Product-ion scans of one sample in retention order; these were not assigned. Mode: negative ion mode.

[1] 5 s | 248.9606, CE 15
S (> 30 %): [123.934,136.920,136.934,166.870,180.918]
M (10–30 %): [152.921]

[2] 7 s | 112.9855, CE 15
S (> 30 %): [57.330,66.719]
M (10–30 %): [84.954]

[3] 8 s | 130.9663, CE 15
S (> 30 %): [93.937]

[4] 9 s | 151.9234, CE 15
S (> 30 %): [151.042]

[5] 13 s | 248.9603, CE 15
S (> 30 %): [136.122,152.918,169.864]
M (10–30 %): [142.873]

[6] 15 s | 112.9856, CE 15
S (> 30 %): [52.331,56.468,60.481,65.084,68.197,82.901,99.928]
M (10–30 %): [52.647]

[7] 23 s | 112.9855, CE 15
S (> 30 %): [51.924,57.085,99.926,100.132]

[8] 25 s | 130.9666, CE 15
S (> 30 %): [92.568]

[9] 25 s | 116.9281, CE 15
S (> 30 %): [75.497,99.924]

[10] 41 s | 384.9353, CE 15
S (> 30 %): [78.958,92.928,94.925,135.029,168.076,176.900,186.940,187.099,195.052,234.868,250.844]
M (10–30 %): [75.010,176.907,212.972]

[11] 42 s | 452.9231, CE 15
S (> 30 %): [92.929,94.924,135.030,135.033,146.176,195.049,210.843,234.870,236.064,236.867,242.884,260.885]
M (10–30 %): [161.047,176.898]

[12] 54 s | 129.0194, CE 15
S (> 30 %): [64.393]

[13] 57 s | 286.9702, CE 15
S (> 30 %): [167.020]
M (10–30 %): [96.020,124.013,192.067]
W (≤ 10 %): [94.981,96.959,116.070,124.105,127.955,152.915,167.881,168.024,191.086,269.060]

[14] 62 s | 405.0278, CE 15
S (> 30 %): [111.009,191.019]
M (10–30 %): [85.029]
W (≤ 10 %): [67.020,87.007,112.013,129.020,146.015,153.055,173.010,174.013,188.999,192.022,198.978]

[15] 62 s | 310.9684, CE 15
S (> 30 %): [111.008,191.019]
M (10–30 %): [87.009,129.019]
W (≤ 10 %): [85.029,86.031,96.959,96.963,118.943,125.040,156.894,188.000,191.182,192.028]

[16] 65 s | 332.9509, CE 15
S (> 30 %): [87.009,96.960,118.942,228.939]
M (10–30 %): [86.074,111.006,155.084,156.917,160.003,168.014,176.979,181.053,237.079,282.268]

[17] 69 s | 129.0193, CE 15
S (> 30 %): [53.742]

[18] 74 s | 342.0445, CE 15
S (> 30 %): [108.022,152.013,167.036,194.043,222.992]
M (10–30 %): [122.037,166.049,209.929]
W (≤ 10 %): [97.982,207.113,208.951,210.018,224.995,307.045]

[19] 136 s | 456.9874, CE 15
S (> 30 %): [172.990,181.051,245.011,261.006,297.046]
M (10–30 %): [135.044,179.035,203.072,204.073,259.996,260.031,283.030,320.999,376.996]

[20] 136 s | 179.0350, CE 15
S (> 30 %): [55.910,92.064,123.045,133.030,135.046,136.037,136.049,137.057,139.041,139.074,179.032]

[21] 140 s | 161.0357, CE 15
S (> 30 %): [117.036,119.048,119.053,120.054,133.027,134.062,159.045]
M (10–30 %): [99.945,134.032]

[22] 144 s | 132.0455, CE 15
S (> 30 %): [77.040,90.946,132.048]

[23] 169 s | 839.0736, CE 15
S (> 30 %): [88.869,348.012,395.100,399.167,408.049,409.041,409.050,442.084,463.170,480.801,502.961,577.042,795.125,839.071]

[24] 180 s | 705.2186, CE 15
S (> 30 %): [187.006,705.217]
M (10–30 %): [107.050,396.994,447.089,529.190,594.141]
W (≤ 10 %): [199.997,252.062,255.087,361.152,408.044,571.151,639.211]

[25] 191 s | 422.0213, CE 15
S (> 30 %): [342.065,344.062,422.021]
M (10–30 %): [258.019,298.075,343.068]
W (≤ 10 %): [227.039,243.010,256.017,260.017,283.028,299.077,300.073,345.064]

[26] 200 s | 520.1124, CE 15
S (> 30 %): [200.820,233.043,263.128,266.964,275.128,297.097,408.976,453.159,454.119,472.052,503.197,520.114]
M (10–30 %): [229.014,476.266]

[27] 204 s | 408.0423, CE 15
S (> 30 %): [328.086,408.043]
M (10–30 %): [222.044,243.009,258.020,300.091,329.088,330.083]
W (≤ 10 %): [244.014,245.007,271.027,284.036,327.079,331.085]

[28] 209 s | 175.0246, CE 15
S (> 30 %): [56.243,56.800]

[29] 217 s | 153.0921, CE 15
S (> 30 %): [153.091]

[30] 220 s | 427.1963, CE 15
S (> 30 %): [113.024,427.197]
M (10–30 %): [83.052,133.015,185.118,307.190,337.696,351.225,352.220,362.169]
W (≤ 10 %): [207.105,231.059,381.230,382.220]

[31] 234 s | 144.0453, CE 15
S (> 30 %): [92.699]

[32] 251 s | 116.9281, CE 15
S (> 30 %): [99.928,100.024]

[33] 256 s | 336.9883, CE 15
S (> 30 %): [160.957,162.954]
W (≤ 10 %): [71.015,85.030,87.008,99.009,113.025,124.979,125.984,126.977,161.960,163.958,164.951,227.061]

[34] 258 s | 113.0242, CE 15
S (> 30 %): [99.927]

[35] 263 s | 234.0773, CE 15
S (> 30 %): [195.114]
W (≤ 10 %): [79.958,97.067,102.951,123.045,158.891,167.110,175.073,191.110,196.109,196.118,196.205]

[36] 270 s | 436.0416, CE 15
S (> 30 %): [130.066,174.055,196.037]
M (10–30 %): [149.908,242.046,243.882,245.005,250.823,253.005,258.011,371.099,372.106,375.276,393.080]

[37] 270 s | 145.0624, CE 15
S (> 30 %): [115.041]

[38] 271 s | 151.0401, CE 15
S (> 30 %): [132.904]

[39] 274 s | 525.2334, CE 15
S (> 30 %): [317.175]
M (10–30 %): [318.184]
W (≤ 10 %): [170.941,193.034,238.154,246.190,278.073,308.202,317.155,318.174,346.165,348.195,353.105,357.941]

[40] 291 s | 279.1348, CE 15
S (> 30 %): [77.879,136.949,148.085,148.986,184.077,192.059,193.929,199.136,202.869,211.999,227.868,235.027,237.119,245.824]

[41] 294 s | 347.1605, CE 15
S (> 30 %): [85.029,113.026,114.029,286.138,347.162]
M (10–30 %): [59.015,73.031,117.016,135.051,151.000,162.910,173.025,291.125,328.150]

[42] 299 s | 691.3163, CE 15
S (> 30 %): [172.992,252.017,277.264,311.021,326.998,328.102,351.049,363.841,420.973,433.702,502.251,549.751,554.691,568.008]

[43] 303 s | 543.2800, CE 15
S (> 30 %): [543.281]
W (≤ 10 %): [96.960,113.026,129.022,233.117,273.023,275.199,337.238,352.062,428.920,477.214,502.559,525.268,526.273]

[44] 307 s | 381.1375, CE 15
S (> 30 %): [381.138]
W (≤ 10 %): [80.967,90.970,96.959,113.024,113.059,141.094,150.064,160.924,207.103,271.171,306.027,316.773,346.391]

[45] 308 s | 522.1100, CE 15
S (> 30 %): [95.014,103.002,146.933,175.025,208.863,287.833,348.998,385.191,457.225,475.167,478.152,486.980,506.994,522.110]

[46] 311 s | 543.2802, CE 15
S (> 30 %): [543.283]
M (10–30 %): [220.144,301.106,429.103]
W (≤ 10 %): [148.038,170.961,175.024,252.987,323.051,363.999,383.799,411.142,473.023,477.134]

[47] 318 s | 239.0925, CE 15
S (> 30 %): [125.061,131.897,140.050,147.891,148.892,149.907,150.920,199.133,221.864,224.859,239.095]
M (10–30 %): [155.987]

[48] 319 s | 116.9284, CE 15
S (> 30 %): [100.924,100.929]

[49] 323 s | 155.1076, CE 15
S (> 30 %): [141.890]

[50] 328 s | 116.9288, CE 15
S (> 30 %): [99.926,116.929]

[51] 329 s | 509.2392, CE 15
S (> 30 %): [333.207]
M (10–30 %): [334.212]
W (≤ 10 %): [85.029,95.014,113.025,113.028,145.838,334.334,335.208,347.996,376.056,425.695,473.864,509.246]

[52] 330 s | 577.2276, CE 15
S (> 30 %): [333.208,577.220]
M (10–30 %): [249.989,306.937,334.212,431.088,464.158,510.238]
W (≤ 10 %): [260.065,335.017,383.043,401.117,401.196,544.243]

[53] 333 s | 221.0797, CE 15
S (> 30 %): [141.052,150.061,170.059,176.078,178.930,196.062,221.082]
M (10–30 %): [180.128,203.857]

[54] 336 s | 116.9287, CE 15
S (> 30 %): [58.512,99.928]

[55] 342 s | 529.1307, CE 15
S (> 30 %): [461.143,462.146]
M (10–30 %): [149.061]
W (≤ 10 %): [150.063,175.025,200.902,218.923,285.105,285.115,286.114,325.111,326.097,397.061,439.926]

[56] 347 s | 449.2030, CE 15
S (> 30 %): [113.025,194.163,383.168,400.165,449.204]
M (10–30 %): [175.024,175.149,175.861,226.090,229.089,246.824,255.159,273.174,404.198]

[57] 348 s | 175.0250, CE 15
S (> 30 %): [102.972,119.048,130.963,134.058,146.959,159.895]

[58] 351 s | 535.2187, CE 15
S (> 30 %): [112.017,113.021,168.047,204.036,258.087,322.172,337.218,345.154,357.153,360.187,408.732,468.044,491.103,506.160]

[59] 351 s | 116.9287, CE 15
S (> 30 %): [99.921,100.928,116.929]

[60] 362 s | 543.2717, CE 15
S (> 30 %): [543.274]
W (≤ 10 %): [75.008,85.030,113.025,302.184,336.228,477.213,512.256,513.258,524.259,525.259]

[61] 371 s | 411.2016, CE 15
S (> 30 %): [233.113,411.197]
M (10–30 %): [85.033,118.942,140.045,169.087,175.026,177.054,219.140,221.120,235.133,259.059,298.044,321.114]

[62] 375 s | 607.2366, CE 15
S (> 30 %): [531.219,541.264,563.247]
M (10–30 %): [532.222,539.250,542.268,564.248]
W (≤ 10 %): [72.993,154.996,501.211,509.244,533.231,540.249,561.227]

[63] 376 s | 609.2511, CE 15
S (> 30 %): [541.265,542.267,563.247,564.252]
M (10–30 %): [609.249]
W (≤ 10 %): [72.995,127.051,219.276,289.076,302.211,376.074,379.957,391.170,565.258]

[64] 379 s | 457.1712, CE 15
S (> 30 %): [457.168]
M (10–30 %): [85.029,95.030,109.069,113.024,133.067,143.035,143.069,164.077,205.092,249.065,282.186,286.088,344.943]

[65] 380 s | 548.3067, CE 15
S (> 30 %): [548.306]
M (10–30 %): [480.228]
W (≤ 10 %): [85.029,113.026,336.253,375.199,426.123,429.282,453.183,479.193,479.231,481.245,483.217,483.264]

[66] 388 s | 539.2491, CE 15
S (> 30 %): [539.249]
W (≤ 10 %): [113.025,231.007,299.165,333.207,335.221,364.217,399.816,412.121,464.981,481.238,481.251,495.296,517.035]

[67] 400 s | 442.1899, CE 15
S (> 30 %): [83.014,85.029,85.032,113.024,191.145,254.129,267.105,267.192,267.201,309.205,348.974,374.070,405.262,442.196]

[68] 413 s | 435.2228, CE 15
S (> 30 %): [72.992,85.030,113.025,115.006,124.016,161.042,175.030,191.107,192.150,251.163,261.142,273.144,371.180,389.277]

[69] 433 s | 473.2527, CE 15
S (> 30 %): [405.264,473.246]
M (10–30 %): [113.026,385.242,388.154,393.799,406.268]
W (≤ 10 %): [168.152,261.189,280.202,297.172,309.212,379.193,431.230]

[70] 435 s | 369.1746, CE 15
S (> 30 %): [369.175]
M (10–30 %): [96.960]

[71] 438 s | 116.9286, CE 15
S (> 30 %): [99.926,116.928]
W (≤ 10 %): [100.924]

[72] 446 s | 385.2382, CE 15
S (> 30 %): [113.110,136.050,188.047,200.104,202.090,237.183,243.884,268.869,272.106,303.201,320.181,339.221,341.203,368.226]

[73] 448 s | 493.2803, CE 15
S (> 30 %): [493.280]
M (10–30 %): [71.015,113.024,138.910,206.897,232.942,291.159,319.225,345.211,361.059,394.012,408.284,419.269,433.220]

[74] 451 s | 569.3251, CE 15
S (> 30 %): [116.929,129.024,176.029,297.064,391.167,393.204,421.224,488.144,501.300,502.245,503.330,512.273,520.364,550.313]

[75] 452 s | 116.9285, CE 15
S (> 30 %): [99.926]
M (10–30 %): [103.933,116.929]
W (≤ 10 %): [62.959,66.951,78.997,82.984,96.123,100.927]

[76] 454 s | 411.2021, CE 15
S (> 30 %): [128.037,143.117,146.939,155.917,161.927,191.032,206.899,209.074,223.080,232.183,265.147,274.885,322.172,353.067]

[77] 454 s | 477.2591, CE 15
S (> 30 %): [85.031,96.958,138.908,198.091,206.899,207.135,207.141,230.891,236.949,256.230,322.801,389.236,396.202,435.744]

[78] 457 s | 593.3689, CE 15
S (> 30 %): [593.364]
M (10–30 %): [102.957,136.992,179.146,209.048,238.985,255.234,292.896,322.036,370.729,411.946,449.052,459.297,549.314]

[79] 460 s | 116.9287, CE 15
S (> 30 %): [99.926,116.929]
M (10–30 %): [78.942,99.118,100.923,101.926,103.883,114.837]
W (≤ 10 %): [74.050,74.089]

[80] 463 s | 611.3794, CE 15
S (> 30 %): [611.382]
W (≤ 10 %): [85.029,113.024,211.172,378.813,396.100,465.699,479.977,484.801,502.098,504.683,531.582,569.239,596.161]

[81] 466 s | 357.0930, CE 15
S (> 30 %): [88.983,120.083,151.123,156.037,173.095,176.797,199.007,245.111,263.735,278.004,290.754,293.821]
M (10–30 %): [198.184,212.203]

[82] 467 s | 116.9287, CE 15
S (> 30 %): [99.926]
M (10–30 %): [59.913,63.956,80.929,107.118,116.925,116.929]
W (≤ 10 %): [55.069,63.936,66.999,85.866,88.905,92.101,101.925]

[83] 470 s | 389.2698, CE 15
S (> 30 %): [183.013,325.184]
M (10–30 %): [136.039,138.890,206.901,220.810,247.096,301.253,317.773,389.273]
W (≤ 10 %): [170.008,174.957,235.969,321.201]

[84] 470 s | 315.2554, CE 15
S (> 30 %): [120.033,141.127,153.054,169.156,208.866,216.990,279.233,279.829,297.240,315.253]
M (10–30 %): [197.857,199.848,272.790,299.180]

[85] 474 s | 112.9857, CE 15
S (> 30 %): [99.926]
M (10–30 %): [89.096,97.932]

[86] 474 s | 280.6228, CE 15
S (> 30 %): [267.077]
M (10–30 %): [96.959,98.954,251.048]
W (≤ 10 %): [98.958,130.087,180.983,197.855,199.847,209.028,252.059,268.929]

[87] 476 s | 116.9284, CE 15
S (> 30 %): [99.926]
M (10–30 %): [93.093,100.925,101.922,116.928]
W (≤ 10 %): [51.029,61.937,101.931]

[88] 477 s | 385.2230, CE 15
S (> 30 %): [93.914,112.017,112.985,117.019,119.052,128.926,135.028,138.912,143.109,154.957,183.015,218.117,272.791,284.190]

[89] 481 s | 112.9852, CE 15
S (> 30 %): [99.926]
M (10–30 %): [97.933,99.922]

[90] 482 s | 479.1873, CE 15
S (> 30 %): [117.930,146.940,180.856,193.032,199.862,221.028,235.099,258.046,292.132,303.758,324.024,413.693,435.243,451.198]

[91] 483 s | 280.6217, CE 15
S (> 30 %): [123.988,145.912,180.996,186.151,192.917,199.852,235.134,269.081]

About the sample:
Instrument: Waters SYNAPT G2-S
